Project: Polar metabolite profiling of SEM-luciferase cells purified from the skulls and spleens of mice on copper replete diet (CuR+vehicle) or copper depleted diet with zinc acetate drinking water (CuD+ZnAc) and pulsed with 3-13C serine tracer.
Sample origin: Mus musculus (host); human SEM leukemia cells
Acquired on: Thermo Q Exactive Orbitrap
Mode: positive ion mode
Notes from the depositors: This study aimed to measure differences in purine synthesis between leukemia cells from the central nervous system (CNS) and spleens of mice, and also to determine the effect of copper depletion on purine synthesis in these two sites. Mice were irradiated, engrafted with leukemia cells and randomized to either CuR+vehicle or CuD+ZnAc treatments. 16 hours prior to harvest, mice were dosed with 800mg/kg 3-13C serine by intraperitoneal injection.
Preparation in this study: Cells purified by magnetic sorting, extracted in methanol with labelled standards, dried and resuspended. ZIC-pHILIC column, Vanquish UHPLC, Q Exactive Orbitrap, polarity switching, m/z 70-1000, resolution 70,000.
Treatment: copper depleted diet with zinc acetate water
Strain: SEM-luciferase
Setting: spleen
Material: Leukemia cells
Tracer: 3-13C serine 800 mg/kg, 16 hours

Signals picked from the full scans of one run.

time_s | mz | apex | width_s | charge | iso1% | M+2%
720 | 198.036 | 1.5e5 | 23 | - | - | -
720 | 356.059 | 1.3e5 | 7 | - | - | -
720 | 165.018 | 1.1e5 | 93 | - | - | -
720 | 993.082 | 1.1e5 | 44 | - | - | -
720 | 219.054 | 1.1e5 | 78 | - | - | -
720 | 118.090 | 1.0e5 | 15 | - | - | -
720 | 127.038 | 1.0e5 | 16 | - | - | -
720 | 178.070 | 9.1e4 | 26 | - | - | -
720 | 172.115 | 7.1e4 | 12 | - | - | -
721 | 176.139 | 7.5e5 | 115 | - | - | -
721 | 340.987 | 4.5e5 | 21 | - | - | -
721 | 606.050 | 4.1e5 | 14 | 1 | 24 | -
721 | 270.998 | 1.3e5 | 10 | - | - | -
721 | 831.889 | 1.1e5 | 15 | - | - | -
721 | 370.313 | 9.3e4 | 14 | - | - | -
722 | 828.059 | 8.7e5 | 38 | 3 | 75 | -
722 | 315.068 | 3.5e5 | 6 | - | - | -
722 | 437.067 | 2.7e5 | 77 | - | - | -
722 | 119.085 | 1.8e5 | 41 | - | - | -
722 | 284.982 | 1.7e5 | 15 | - | - | -
722 | 505.039 | 1.7e5 | 16 | - | - | -
722 | 308.079 | 1.7e5 | 14 | - | - | -
722 | 288.939 | 1.6e5 | 36 | - | - | -
722 | 149.063 | 1.3e5 | 21 | - | - | -
722 | 830.893 | 1.3e5 | 9 | - | - | -
722 | 289.046 | 1.1e5 | 22 | - | - | -
722 | 823.565 | 1.1e5 | 28 | - | - | -
722 | 708.453 | 1.1e5 | 40 | - | - | -
722 | 477.056 | 1.0e5 | 47 | - | - | -
722 | 181.990 | 9.8e4 | 24 | - | - | -
722 | 271.219 | 9.6e4 | 35 | - | - | -
722 | 366.281 | 8.6e4 | 61 | - | - | -
722 | 810.568 | 8.4e4 | 19 | - | - | -
722 | 172.096 | 8.3e4 | 37 | - | - | -
722 | 310.919 | 7.4e4 | 46 | - | - | -
722 | 114.066 | 7.0e4 | 31 | - | - | -
723 | 285.085 | 2.5e5 | 163 | - | - | -
723 | 234.072 | 1.9e5 | 19 | - | - | -
723 | 994.085 | 1.7e5 | 51 | - | - | -
723 | 206.053 | 1.7e5 | 16 | - | - | -
723 | 249.018 | 1.4e5 | 12 | - | - | -
723 | 154.086 | 8.9e4 | 102 | - | - | -
723 | 283.069 | 8.6e4 | 30 | - | - | -
723 | 213.214 | 8.3e4 | 224 | - | - | -
725 | 245.228 | 1.5e5 | 16 | - | - | -
725 | 427.063 | 1.5e5 | 17 | - | - | -
725 | 304.012 | 1.1e5 | 17 | - | - | -
725 | 464.912 | 1.1e5 | 17 | - | - | -
725 | 283.181 | 8.7e4 | 78 | - | - | -
725 | 665.431 | 8.4e4 | 49 | - | - | -
725 | 397.376 | 7.8e4 | 104 | - | - | -
725 | 297.231 | 7.8e4 | 19 | - | - | -
725 | 324.276 | 7.7e4 | 17 | - | - | -
726 | 266.959 | 9.7e5 | 38 | - | - | -
726 | 827.892 | 6.1e5 | 44 | - | - | -
726 | 443.279 | 3.3e5 | 186 | - | - | -
726 | 712.330 | 1.8e5 | 50 | - | - | -
726 | 298.176 | 1.6e5 | 16 | - | - | -
726 | 627.167 | 8.9e4 | 10 | - | - | -
726 | 301.273 | 8.6e4 | 15 | - | - | -
726 | 393.271 | 8.3e4 | 23 | - | - | -
726 | 463.045 | 8.2e4 | 15 | - | - | -
726 | 409.055 | 8.1e4 | 6 | - | - | -
727 | 433.014 | 1.1e5 | 10 | - | - | -
727 | 429.063 | 9.0e4 | 10 | - | - | -
727 | 299.150 | 7.7e4 | 17 | - | - | -
727 | 212.126 | 7.0e4 | 13 | - | - | -
728 | 994.285 | 1.4e5 | 21 | - | - | -
730 | 546.954 | 4.6e5 | 16 | 1 | 21 | -
730 | 507.927 | 2.7e5 | 17 | - | - | -
730 | 564.964 | 2.7e5 | 15 | - | - | -
730 | 527.907 | 2.2e5 | 16 | - | - | -
730 | 284.187 | 7.5e4 | 24 | - | - | -
730 | 330.250 | 7.4e4 | 33 | - | - | -
732 | 112.050 | 2.9e5 | 15 | - | - | -
732 | 621.787 | 1.5e5 | 20 | - | - | -
732 | 210.074 | 7.6e4 | 25 | - | - | -
733 | 324.045 | 1.4e5 | 19 | - | - | -
733 | 185.128 | 1.0e5 | 36 | - | - | -
733 | 218.984 | 7.6e4 | 13 | - | - | -
734 | 404.003 | 3.9e5 | 19 | - | - | -
734 | 263.080 | 2.7e5 | 13 | - | - | -
734 | 522.954 | 1.8e5 | 19 | - | - | -
734 | 486.034 | 1.1e5 | 10 | - | - | -
734 | 640.011 | 7.9e4 | 5 | - | - | -
735 | 480.069 | 1.6e5 | 20 | - | - | -
736 | 328.061 | 5.0e5 | 12 | - | - | -
736 | 214.142 | 7.4e4 | 19 | - | - | -
737 | 369.231 | 5.2e5 | 21 | 1 | 22 | -
737 | 712.187 | 1.7e5 | 27 | - | - | -
737 | 214.645 | 1.4e5 | 20 | - | - | -
737 | 344.033 | 1.0e5 | 9 | - | - | -
737 | 242.207 | 9.5e4 | 40 | - | - | -
737 | 351.135 | 8.9e4 | 8 | - | - | -
737 | 129.065 | 8.5e4 | 78 | - | - | -
739 | 407.021 | 5.8e5 | 13 | 1 | 14 | -
739 | 119.085 | 1.8e5 | 11 | - | - | -
739 | 118.090 | 9.4e4 | 55 | - | - | -
739 | 393.271 | 8.5e4 | 13 | - | - | -
739 | 163.111 | 7.5e4 | 26 | - | - | -
739 | 343.243 | 7.4e4 | 101 | - | - | -
740 | 535.973 | 1.3e5 | 23 | - | - | -
740 | 712.616 | 1.1e5 | 7 | - | - | -
740 | 506.224 | 8.6e4 | 141 | - | - | -
740 | 705.906 | 7.4e4 | 9 | - | - | -
740 | 297.045 | 7.1e4 | 16 | - | - | -
742 | 112.086 | 1.0e5 | 48 | - | - | -
742 | 140.070 | 7.1e4 | 53 | - | - | -
743 | 429.363 | 7.7e4 | 191 | - | - | -
744 | 262.880 | 8.2e4 | 37 | - | - | -
746 | 424.079 | 2.7e5 | 13 | - | - | -
749 | 357.233 | 5.8e5 | 28 | 1 | 18 | -
749 | 723.480 | 9.9e4 | 80 | - | - | -
749 | 584.104 | 8.0e4 | 22 | - | - | -
750 | 119.085 | 1.6e5 | 9 | - | - | -
750 | 179.128 | 1.0e5 | 20 | - | - | -
753 | 436.316 | 8.7e4 | 36 | - | - | -
754 | 165.113 | 7.0e4 | 75 | - | - | -
755 | 179.034 | 7.6e4 | 23 | - | - | -
755 | 155.081 | 7.2e4 | 15 | - | - | -
756 | 477.339 | 8.6e4 | 86 | - | - | -
757 | 446.069 | 1.9e5 | 15 | - | - | -
757 | 428.059 | 1.7e5 | 34 | - | - | -
757 | 386.074 | 1.4e5 | 15 | - | - | -
757 | 284.187 | 7.7e4 | 7 | - | - | -
757 | 361.022 | 7.1e4 | 14 | - | - | -
758 | 191.138 | 5.2e5 | 18 | - | - | -
758 | 70.065 | 1.0e5 | 32 | - | - | -
758 | 128.106 | 9.0e4 | 60 | - | - | -
758 | 184.132 | 7.5e4 | 116 | - | - | -
760 | 988.860 | 9.0e4 | 11 | - | - | -
760 | 512.383 | 7.6e4 | 49 | - | - | -
761 | 617.789 | 9.8e4 | 8 | - | - | -
761 | 201.232 | 7.4e4 | 25 | - | - | -
762 | 115.086 | 4.4e5 | 21 | - | - | -
762 | 988.683 | 1.9e5 | 12 | - | - | -
762 | 386.143 | 8.7e4 | 120 | - | - | -
762 | 709.483 | 8.5e4 | 36 | - | - | -
762 | 363.039 | 8.2e4 | 13 | - | - | -
762 | 308.079 | 7.2e4 | 19 | - | - | -
763 | 255.091 | 1.5e5 | 63 | - | - | -
763 | 712.187 | 9.4e4 | 9 | - | - | -
763 | 533.354 | 9.3e4 | 168 | - | - | -
763 | 161.164 | 7.9e4 | 240 | - | - | -
764 | 118.081 | 1.0e5 | 127 | - | - | -
764 | 106.086 | 7.5e4 | 50 | - | - | -
766 | 404.987 | 2.9e5 | 14 | - | - | -
766 | 988.447 | 9.0e4 | 20 | - | - | -
767 | 250.032 | 2.9e5 | 15 | - | - | -
767 | 602.989 | 9.3e4 | 12 | - | - | -
767 | 370.149 | 8.5e4 | 111 | - | - | -
768 | 598.034 | 3.5e5 | 13 | - | - | -
768 | 988.506 | 1.8e5 | 14 | - | - | -
768 | 118.090 | 1.2e5 | 120 | - | - | -
768 | 422.013 | 9.9e4 | 20 | - | - | -
768 | 144.174 | 7.7e4 | 77 | - | - | -
768 | 164.070 | 7.4e4 | 13 | - | - | -
769 | 563.944 | 8.8e5 | 16 | 1 | 24 | -
769 | 988.624 | 1.9e5 | 20 | - | - | -
769 | 189.134 | 1.7e5 | 23 | - | - | -
770 | 545.930 | 8.7e5 | 16 | 1 | 27 | -
770 | 586.960 | 6.9e5 | 16 | 1 | 30 | 18
770 | 137.070 | 4.1e5 | 80 | - | - | -
770 | 604.970 | 3.5e5 | 16 | 1 | 29 | -
770 | 562.960 | 3.0e5 | 18 | - | - | -
770 | 545.949 | 2.2e5 | 15 | - | - | -
770 | 585.925 | 1.2e5 | 19 | - | - | -
770 | 580.970 | 1.0e5 | 15 | - | - | -
770 | 643.907 | 8.5e4 | 12 | - | - | -
770 | 567.929 | 7.8e4 | 13 | - | - | -
770 | 244.148 | 7.4e4 | 22 | - | - | -
771 | 567.915 | 1.2e5 | 16 | - | - | -
773 | 152.056 | 2.4e5 | 18 | - | - | -
773 | 565.943 | 1.4e5 | 18 | - | - | -
773 | 171.076 | 7.2e4 | 16 | - | - | -
774 | 347.056 | 9.0e4 | 14 | - | - | -
775 | 331.015 | 2.0e5 | 19 | - | - | -
775 | 152.106 | 7.2e4 | 39 | - | - | -
775 | 288.218 | 7.0e4 | 9 | - | - | -
776 | 371.003 | 4.0e5 | 16 | - | - | -
776 | 307.065 | 1.9e5 | 13 | - | - | -
776 | 119.085 | 1.7e5 | 27 | - | - | -
777 | 444.006 | 3.8e5 | 22 | - | - | -
777 | 364.049 | 1.8e5 | 25 | - | - | -
777 | 392.984 | 1.0e5 | 21 | - | - | -
777 | 204.121 | 7.0e4 | 39 | - | - | -
780 | 988.860 | 9.5e4 | 14 | - | - | -
781 | 382.111 | 1.4e5 | 183 | - | - | -
781 | 988.448 | 7.9e4 | 9 | - | - | -
784 | 144.101 | 9.0e4 | 57 | - | - | -
785 | 161.128 | 5.8e5 | 24 | - | - | -
785 | 172.981 | 8.7e4 | 15 | - | - | -
789 | 254.102 | 9.7e4 | 164 | - | - | -
789 | 361.021 | 7.9e4 | 12 | - | - | -
789 | 198.000 | 7.1e4 | 29 | - | - | -
790 | 119.085 | 1.9e5 | 9 | - | - | -
790 | 214.142 | 7.5e4 | 58 | - | - | -
795 | 119.085 | 2.0e5 | 29 | - | - | -
795 | 273.025 | 7.0e4 | 53 | - | - | -
796 | 234.978 | 1.1e5 | 21 | - | - | -
796 | 183.964 | 7.4e4 | 22 | - | - | -
797 | 617.914 | 1.1e5 | 22 | - | - | -
797 | 312.264 | 8.4e4 | 181 | - | - | -
798 | 118.082 | 1.1e5 | 47 | - | - | -
798 | 621.160 | 1.0e5 | 21 | - | - | -
798 | 192.138 | 8.2e4 | 120 | - | - | -
800 | 198.036 | 7.5e4 | 32 | - | - | -
801 | 262.880 | 7.1e4 | 25 | - | - | -
802 | 162.008 | 1.6e5 | 118 | - | - | -
802 | 164.929 | 8.2e4 | 29 | - | - | -
802 | 706.049 | 7.2e4 | 11 | - | - | -
803 | 118.090 | 1.1e5 | 113 | - | - | -
804 | 164.920 | 2.3e5 | 39 | - | - | -
804 | 396.177 | 1.0e5 | 170 | - | - | -
804 | 665.431 | 8.7e4 | 160 | - | - | -
804 | 440.917 | 8.1e4 | 26 | - | - | -
805 | 179.034 | 1.5e5 | 33 | - | - | -
805 | 708.453 | 1.2e5 | 195 | - | - | -
807 | 709.614 | 9.6e4 | 68 | - | - | -
807 | 463.045 | 7.9e4 | 11 | - | - | -
808 | 734.949 | 8.7e4 | 26 | - | - | -
808 | 181.033 | 7.8e4 | 26 | - | - | -
808 | 617.915 | 7.1e4 | 12 | - | - | -
811 | 449.312 | 1.5e5 | 346 | - | - | -
812 | 828.393 | 1.2e5 | 9 | - | - | -
812 | 367.025 | 9.9e4 | 15 | - | - | -
812 | 325.147 | 8.3e4 | 19 | - | - | -
812 | 380.318 | 8.1e4 | 120 | - | - | -
814 | 166.049 | 8.0e4 | 20 | - | - | -
814 | 156.028 | 7.7e4 | 29 | - | - | -
815 | 381.996 | 7.6e4 | 13 | - | - | -
816 | 366.022 | 7.3e5 | 14 | - | - | -
816 | 276.062 | 7.1e5 | 12 | - | - | -
816 | 194.044 | 4.5e5 | 12 | - | - | -
816 | 286.046 | 4.1e5 | 13 | - | - | -
816 | 212.053 | 3.7e5 | 14 | - | - | -
816 | 380.111 | 3.5e5 | 11 | 1 | 21 | -
816 | 258.053 | 3.0e5 | 13 | - | - | -
816 | 388.003 | 2.3e5 | 15 | - | - | -
816 | 419.059 | 2.0e5 | 65 | - | - | -
816 | 498.142 | 1.9e5 | 9 | - | - | -
816 | 240.046 | 1.4e5 | 11 | - | - | -
816 | 687.077 | 1.2e5 | 9 | - | - | -
816 | 118.081 | 1.0e5 | 95 | - | - | -
817 | 463.978 | 1.9e5 | 15 | - | - | -
817 | 457.295 | 1.3e5 | 131 | - | - | -
817 | 415.251 | 9.4e4 | 47 | - | - | -
817 | 152.034 | 8.7e4 | 66 | - | - | -
817 | 614.450 | 7.6e4 | 172 | - | - | -
817 | 176.033 | 7.0e4 | 7 | - | - | -
818 | 752.483 | 8.7e4 | 181 | - | - | -
818 | 481.053 | 7.4e4 | 20 | - | - | -
819 | 715.027 | 2.6e5 | 19 | - | - | -
821 | 177.101 | 5.0e5 | 79 | - | - | -
821 | 468.153 | 1.7e5 | 9 | - | - | -
821 | 150.127 | 8.9e4 | 162 | - | - | -
821 | 112.086 | 7.5e4 | 9 | - | - | -
821 | 226.068 | 7.0e4 | 9 | - | - | -
824 | 779.213 | 1.4e5 | 5 | - | - | -
824 | 148.109 | 7.8e4 | 16 | - | - | -
824 | 181.033 | 7.7e4 | 41 | - | - | -
825 | 188.175 | 5.0e5 | 103 | - | - | -
825 | 779.670 | 4.7e5 | 23 | - | - | -
825 | 857.442 | 2.1e5 | 31 | - | - | -
825 | 857.341 | 1.7e5 | 40 | - | - | -
825 | 828.393 | 8.8e4 | 13 | - | - | -
827 | 84.080 | 3.4e5 | 23 | - | - | -
827 | 714.443 | 3.1e5 | 21 | - | - | -
827 | 154.123 | 2.0e5 | 22 | - | - | -
827 | 129.102 | 2.0e5 | 20 | - | - | -
827 | 714.360 | 1.9e5 | 18 | - | - | -
827 | 169.094 | 1.9e5 | 18 | - | - | -
827 | 119.085 | 1.6e5 | 18 | - | - | -
827 | 857.242 | 1.2e5 | 29 | - | - | -
827 | 136.100 | 8.8e4 | 18 | - | - | -
827 | 163.075 | 7.6e4 | 112 | - | - | -
828 | 779.487 | 4.0e5 | 31 | - | - | -
828 | 659.790 | 1.3e5 | 40 | - | - | -
828 | 199.090 | 8.3e4 | 13 | - | - | -
829 | 714.526 | 4.8e5 | 40 | - | - | -
829 | 191.076 | 2.6e5 | 20 | - | - | -
829 | 715.194 | 1.1e5 | 15 | - | - | -
829 | 191.102 | 1.0e5 | 20 | - | - | -
830 | 714.610 | 6.2e5 | 34 | - | - | -
830 | 714.944 | 3.6e5 | 31 | - | - | -
830 | 857.542 | 2.3e5 | 22 | - | - | -
830 | 952.498 | 1.5e5 | 14 | - | - | -
830 | 780.034 | 1.2e5 | 20 | - | - | -
831 | 779.762 | 3.1e5 | 23 | - | - | -
831 | 828.225 | 9.9e4 | 12 | - | - | -
832 | 857.642 | 1.6e5 | 27 | - | - | -
832 | 952.719 | 1.3e5 | 27 | - | - | -
834 | 659.713 | 1.5e5 | 14 | - | - | -
835 | 90.094 | 7.0e4 | 20 | - | - | -
836 | 659.868 | 9.2e4 | 29 | - | - | -
837 | 714.777 | 6.4e5 | 38 | - | - | -
837 | 779.578 | 4.1e5 | 20 | - | - | -
837 | 779.305 | 2.2e5 | 31 | - | - | -
837 | 779.852 | 1.9e5 | 20 | - | - | -
838 | 779.396 | 2.9e5 | 12 | - | - | -
838 | 424.342 | 8.2e4 | 150 | - | - | -
839 | 714.861 | 5.3e5 | 40 | - | - | -
839 | 371.003 | 1.4e5 | 18 | - | - | -
839 | 659.945 | 1.3e5 | 14 | - | - | -
841 | 714.693 | 7.3e5 | 39 | - | - | -
841 | 366.048 | 4.0e5 | 16 | 1 | 14 | -
842 | 349.024 | 9.6e4 | 20 | - | - | -
844 | 132.101 | 8.1e4 | 46 | - | - | -
845 | 600.965 | 8.3e4 | 22 | - | - | -
845 | 658.476 | 8.1e4 | 29 | - | - | -
846 | 715.193 | 1.1e5 | 18 | - | - | -
846 | 281.020 | 7.3e4 | 14 | - | - | -
848 | 136.075 | 7.3e4 | 105 | - | - | -
850 | 175.109 | 1.3e5 | 25 | - | - | -
851 | 560.075 | 9.0e4 | 16 | - | - | -
851 | 124.075 | 8.0e4 | 19 | - | - | -
851 | 155.081 | 8.0e4 | 42 | - | - | -
851 | 309.215 | 7.9e4 | 59 | - | - | -
851 | 382.324 | 7.6e4 | 18 | - | - | -
851 | 343.243 | 7.1e4 | 29 | - | - | -
852 | 119.085 | 1.9e5 | 26 | - | - | -
852 | 857.140 | 9.2e4 | 28 | - | - | -
852 | 140.070 | 8.7e4 | 72 | - | - | -
852 | 489.332 | 7.4e4 | 53 | - | - | -
852 | 165.113 | 7.1e4 | 22 | - | - | -
854 | 370.313 | 7.9e4 | 35 | - | - | -
855 | 175.125 | 1.1e5 | 11 | - | - | -
855 | 617.915 | 7.1e4 | 21 | - | - | -
856 | 185.117 | 1.7e5 | 14 | - | - | -
856 | 181.060 | 8.1e4 | 38 | - | - | -
857 | 130.097 | 1.5e5 | 26 | - | - | -
857 | 122.084 | 1.2e5 | 26 | - | - | -
857 | 124.112 | 8.6e4 | 151 | - | - | -
857 | 621.661 | 8.1e4 | 11 | - | - | -
858 | 197.100 | 2.7e5 | 23 | - | - | -
858 | 428.012 | 1.8e5 | 15 | - | - | -
858 | 185.135 | 1.5e5 | 13 | - | - | -
858 | 219.080 | 1.1e5 | 19 | - | - | -
858 | 828.392 | 9.2e4 | 12 | - | - | -
859 | 184.123 | 8.9e5 | 27 | - | - | -
859 | 176.116 | 4.7e5 | 27 | - | - | -
859 | 158.092 | 3.2e5 | 25 | - | - | -
859 | 138.105 | 2.2e5 | 26 | - | - | -
859 | 100.075 | 7.1e4 | 13 | - | - | -
859 | 477.339 | 7.1e4 | 29 | - | - | -
861 | 70.065 | 1.3e5 | 32 | - | - | -
862 | 187.131 | 9.5e4 | 26 | - | - | -
862 | 175.129 | 7.8e4 | 11 | - | - | -
863 | 207.107 | 1.5e5 | 27 | - | - | -
863 | 112.086 | 7.6e4 | 46 | - | - | -
864 | 184.129 | 3.7e5 | 23 | - | - | -
864 | 175.126 | 2.0e5 | 19 | - | - | -
864 | 167.103 | 1.6e5 | 26 | - | - | -
864 | 621.160 | 7.3e4 | 5 | - | - | -
865 | 144.174 | 8.7e4 | 72 | - | - | -
866 | 185.135 | 1.5e5 | 21 | - | - | -
869 | 216.156 | 7.1e4 | 33 | - | - | -
872 | 117.113 | 1.2e5 | 136 | - | - | -
872 | 710.475 | 9.6e4 | 18 | - | - | -
873 | 779.669 | 8.8e4 | 9 | - | - | -
873 | 621.536 | 7.0e4 | 14 | - | - | -
875 | 827.891 | 7.8e4 | 19 | - | - | -
875 | 101.115 | 7.5e4 | 60 | - | - | -
875 | 368.079 | 7.4e4 | 46 | - | - | -
876 | 715.027 | 9.8e4 | 9 | - | - | -
876 | 521.031 | 7.1e4 | 14 | - | - | -
877 | 181.060 | 7.3e4 | 11 | - | - | -
879 | 714.776 | 1.3e5 | 24 | - | - | -
880 | 618.040 | 7.3e4 | 11 | - | - | -
886 | 189.134 | 9.0e5 | 25 | 1 | 7 | -
886 | 165.067 | 9.9e4 | 155 | - | - | -
886 | 124.041 | 7.2e4 | 59 | - | - | -
889 | 714.443 | 9.5e4 | 15 | - | - | -
889 | 152.034 | 7.2e4 | 121 | - | - | -
890 | 119.085 | 2.4e5 | 31 | - | - | -
890 | 118.082 | 9.9e4 | 40 | - | - | -
893 | 621.662 | 7.1e4 | 6 | - | - | -
896 | 118.082 | 9.4e4 | 82 | - | - | -
901 | 262.880 | 7.8e4 | 53 | - | - | -
903 | 119.085 | 2.1e5 | 16 | - | - | -
904 | 118.082 | 7.5e4 | 7 | - | - | -
905 | 779.762 | 7.2e4 | 8 | - | - | -
917 | 434.931 | 1.5e5 | 19 | - | - | -
917 | 554.871 | 9.4e4 | 24 | - | - | -
918 | 450.905 | 9.7e4 | 14 | - | - | -
921 | 456.912 | 3.8e5 | 20 | 1 | 20 | -
921 | 172.140 | 7.2e4 | 137 | - | - | -
922 | 429.976 | 2.8e5 | 19 | - | - | -
924 | 621.159 | 8.4e4 | 9 | - | - | -
926 | 119.085 | 2.1e5 | 24 | - | - | -
928 | 714.444 | 9.3e4 | 18 | - | - | -
930 | 714.861 | 7.3e4 | 14 | - | - | -
936 | 714.694 | 1.3e5 | 27 | - | - | -
938 | 234.181 | 7.2e4 | 31 | - | - | -
939 | 714.528 | 1.7e5 | 9 | - | - | -
939 | 155.044 | 8.7e4 | 135 | - | - | -
939 | 204.085 | 7.6e4 | 133 | - | - | -
939 | 238.139 | 7.6e4 | 19 | - | - | -
939 | 337.315 | 7.4e4 | 77 | - | - | -
939 | 145.133 | 7.3e4 | 25 | - | - | -
